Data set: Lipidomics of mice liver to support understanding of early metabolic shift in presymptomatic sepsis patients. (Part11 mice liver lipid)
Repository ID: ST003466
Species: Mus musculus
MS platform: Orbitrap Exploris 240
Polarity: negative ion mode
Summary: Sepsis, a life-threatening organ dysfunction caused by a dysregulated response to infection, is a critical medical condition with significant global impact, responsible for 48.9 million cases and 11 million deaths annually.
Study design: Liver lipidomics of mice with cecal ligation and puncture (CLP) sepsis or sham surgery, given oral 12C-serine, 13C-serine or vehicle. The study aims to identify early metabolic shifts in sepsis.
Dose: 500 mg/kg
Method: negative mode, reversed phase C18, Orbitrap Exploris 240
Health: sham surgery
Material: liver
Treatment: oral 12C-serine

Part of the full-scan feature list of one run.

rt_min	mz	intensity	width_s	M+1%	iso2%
8.19	980.441	1.5e5	17	-	-
8.19	834.449	1.3e5	9	-	-
8.19	1042.415	1.3e5	7	-	-
8.19	918.206	1.2e5	8	-	-
8.19	918.471	9.9e4	7	-	-
8.20	1026.520	4.8e5	11	55	22
8.20	912.453	4.2e5	12	51	-
8.20	880.195	3.9e5	6	75	42
8.20	974.424	1.4e5	10	-	-
8.20	1430.020	1.3e5	5	109	-
8.20	1101.050	9.9e4	7	-	-
8.20	982.534	9.2e4	9	-	-
8.21	790.557	4.3e5	10	45	-
8.21	879.194	3.6e5	7	-	-
8.21	850.481	3.4e5	10	48	22
8.21	886.534	2.7e5	7	-	-
8.21	812.474	2.0e5	9	-	-
8.21	772.464	1.9e5	8	-	-
8.21	1094.509	1.8e5	10	58	-
8.21	713.145	1.7e5	8	-	-
8.21	798.468	1.7e5	8	65	-
8.21	912.535	1.7e5	10	92	-
8.21	1146.097	1.6e5	6	99	61
8.21	846.472	1.5e5	7	-	-
8.21	1055.045	1.4e5	5	91	97
8.21	942.556	1.3e5	10	79	-
8.21	789.525	1.3e5	9	-	-
8.21	803.197	1.2e5	5	-	-
8.21	1103.052	1.0e5	6	-	-
8.21	594.122	9.1e4	14	-	-
8.22	595.100	4.3e5	7	57	-
8.22	876.477	1.6e5	9	45	-
8.22	954.520	1.1e5	9	-	-
8.22	1032.538	1.1e5	7	-	-
8.22	1132.136	1.0e5	7	-	-
8.22	846.567	9.4e4	11	-	-
8.23	818.547	5.1e5	10	52	-
8.23	964.550	4.4e5	10	59	-
8.23	880.538	2.4e5	10	-	-
8.23	948.508	1.5e5	6	-	-
8.23	1145.094	1.3e5	5	-	-
8.23	1016.492	1.2e5	8	57	-
8.23	829.194	1.1e5	8	-	-
8.23	878.123	1.1e5	7	-	-
8.23	1088.126	1.0e5	9	-	-
8.25	445.084	1.8e5	9	35	-
8.25	1088.492	1.7e5	10	-	-
8.25	757.191	1.5e5	7	61	66
8.25	980.522	1.4e5	6	-	-
8.25	1019.500	1.1e5	5	-	-
8.25	1043.504	9.0e4	7	-	-
8.26	249.978	3.7e5	3	-	-
8.26	902.113	3.4e5	6	-	-
8.26	892.085	2.2e5	7	71	99
8.26	1033.549	1.4e5	6	-	-
8.27	597.100	1.7e5	9	-	-
8.27	1085.128	1.3e5	10	103	-
8.27	830.192	1.1e5	7	55	-
8.27	636.278	8.9e4	6	-	-
8.28	875.158	3.9e5	14	51	12
8.28	937.181	3.0e5	9	94	84
8.28	820.186	1.7e5	11	70	55
8.28	814.500	1.3e5	7	43	-
8.29	793.169	3.0e5	8	80	101
8.29	313.054	1.1e5	86	-	-
8.30	1005.167	1.2e5	9	78	-
8.32	899.565	2.1e5	9	50	-
8.33	893.156	3.5e5	15	85	69
8.33	1007.157	1.0e5	9	75	59
8.34	568.494	3.2e5	9	37	-
8.34	843.167	1.0e5	7	60	46
8.36	558.466	1.6e5	7	34	-
8.36	931.137	1.1e5	11	46	72
8.36	929.132	9.3e4	9	83	-
8.37	636.482	1.4e5	9	-	-
8.39	249.978	5.7e5	3	-	-
8.39	235.926	4.9e5	3	-	-
8.39	215.868	4.0e5	3	-	-
8.39	239.949	3.9e5	3	-	-
8.39	225.897	3.7e5	3	-	-
8.39	221.842	3.2e5	45	-	-
8.39	207.837	2.7e5	9	-	-
8.39	231.932	2.6e5	3	-	-
8.39	205.840	2.6e5	43	-	-
8.39	217.866	2.2e5	11	-	-
8.39	229.921	2.1e5	4	-	-
8.39	229.874	2.0e5	18	-	-
8.39	261.892	1.6e5	41	-	-
8.39	231.918	1.5e5	5	-	-
8.39	241.946	1.5e5	3	-	-
8.39	212.911	1.4e5	9	-	-
8.39	205.988	9.8e4	3	-	-
8.40	812.544	1.5e5	9	53	-
8.41	819.156	1.6e5	10	51	-
8.41	727.108	1.2e5	9	74	63
8.41	492.109	1.1e5	42	-	-
8.42	1006.455	1.9e5	13	-	-
8.42	908.562	1.7e5	11	56	-
8.43	1000.439	1.5e5	11	50	24
8.43	1068.426	1.4e5	11	47	-
8.43	879.594	1.2e5	12	38	-
8.43	970.535	9.3e4	9	50	-
8.44	790.537	6.0e5	9	50	17
8.44	876.498	3.6e5	10	57	17
8.44	817.157	2.4e5	9	73	-
8.44	838.491	2.1e5	10	51	16
8.44	944.485	1.2e5	11	-	-
8.44	874.502	1.0e5	9	48	-
8.44	884.562	9.7e4	11	-	-
8.44	1482.054	9.5e4	8	89	51
8.44	1074.444	9.0e4	11	42	-
8.45	938.468	4.4e5	11	50	-
8.45	798.481	2.4e5	11	-	-
8.45	902.496	1.5e5	9	47	-
8.45	824.485	1.4e5	10	81	-
8.45	504.135	1.1e5	67	-	-
8.45	892.471	1.0e5	9	55	-
8.45	1007.459	1.0e5	9	-	-
8.45	928.439	9.3e4	11	-	-
8.47	306.937	1.6e5	32	-	-
8.47	860.468	1.4e5	10	47	-
8.47	984.549	1.3e5	15	63	-
8.47	800.480	1.0e5	9	41	-
8.48	953.123	1.9e5	7	77	77
8.48	935.112	1.2e5	7	73	-
8.49	922.578	2.5e5	15	58	-
8.49	773.532	2.0e5	11	30	-
8.49	502.138	1.7e5	39	-	-
8.49	1099.085	1.7e5	8	-	-
8.49	872.488	1.2e5	10	-	-
8.49	863.162	1.1e5	7	69	58
8.50	219.845	4.9e5	43	-	-
8.50	257.819	1.3e5	42	-	-
8.50	494.106	1.1e5	42	35	-
8.50	248.960	1.0e5	76	-	-
8.51	254.957	1.7e5	73	-	-
8.52	772.528	3.7e5	11	-	-
8.52	1097.086	2.3e5	8	90	-
8.52	1100.084	1.3e5	7	52	27
8.57	866.591	1.2e5	11	52	-
8.61	255.822	1.3e5	41	-	-
8.63	294.885	1.1e5	36	-	-
8.64	288.936	2.3e5	73	-	-
8.64	248.900	1.1e5	68	-	-
8.66	812.581	3.0e5	12	51	14
8.66	434.872	1.1e5	67	-	-
8.67	570.846	1.2e5	32	-	-
8.68	242.943	3.9e5	67	-	-
8.68	878.591	2.4e5	11	52	-
8.68	832.510	1.7e5	16	49	-
8.69	894.481	1.0e5	16	53	-
8.71	1007.145	1.5e5	11	82	79
8.74	752.523	1.9e5	10	-	-
8.74	508.876	1.4e5	31	-	-
8.74	869.165	9.4e4	9	77	89
8.75	440.889	2.4e5	38	-	-
8.75	310.931	1.9e5	44	-	-
8.76	502.859	1.2e5	45	-	-
8.80	946.533	9.6e4	9	47	-
8.81	838.596	3.6e5	13	54	-
8.81	884.563	1.8e5	11	58	12
8.81	913.582	9.4e4	9	-	-
8.84	808.510	1.5e5	11	-	-
8.85	887.565	1.9e5	9	59	21
8.88	378.918	1.6e5	30	-	-
8.89	372.901	1.9e5	68	-	-
8.93	1247.102	1.1e5	9	120	97
8.94	922.578	1.2e5	8	-	-
8.94	858.486	9.0e4	9	59	-
8.95	790.500	2.9e5	9	43	18
8.95	852.470	1.9e5	9	45	-
8.95	920.457	1.1e5	9	47	-
8.95	995.077	9.5e4	9	-	-
8.96	1085.128	6.8e5	11	103	105
8.97	1014.089	1.2e5	8	94	54
8.98	842.591	1.6e5	19	-	-
8.98	1212.515	1.2e5	10	-	-
8.98	1078.543	1.2e5	11	-	-
8.98	996.079	1.1e5	11	90	-
8.98	1013.088	1.1e5	10	-	-
8.99	937.554	1.6e5	9	-	-
8.99	1145.527	1.5e5	12	-	-
8.99	952.235	1.0e5	15	87	-
9.00	775.596	2.6e5	10	57	21
9.00	1066.511	1.5e5	11	56	-
9.01	1206.495	1.5e5	12	66	32
9.01	843.593	1.1e5	17	-	-
9.01	933.204	9.9e4	9	-	-
9.01	1012.572	9.4e4	11	91	-
9.02	202.079	5.7e5	14	-	-
9.02	1025.156	4.1e5	11	-	-
9.02	895.582	2.4e5	10	55	-
9.02	998.524	2.0e5	9	57	31
9.02	977.171	1.8e5	11	-	-
9.02	1138.508	1.7e5	11	80	-
9.02	1006.121	1.6e5	8	-	-
9.02	1008.122	1.4e5	9	78	35
9.02	1004.538	1.3e5	10	55	54
9.02	948.180	1.1e5	11	-	-
9.02	1026.525	9.9e4	10	48	-
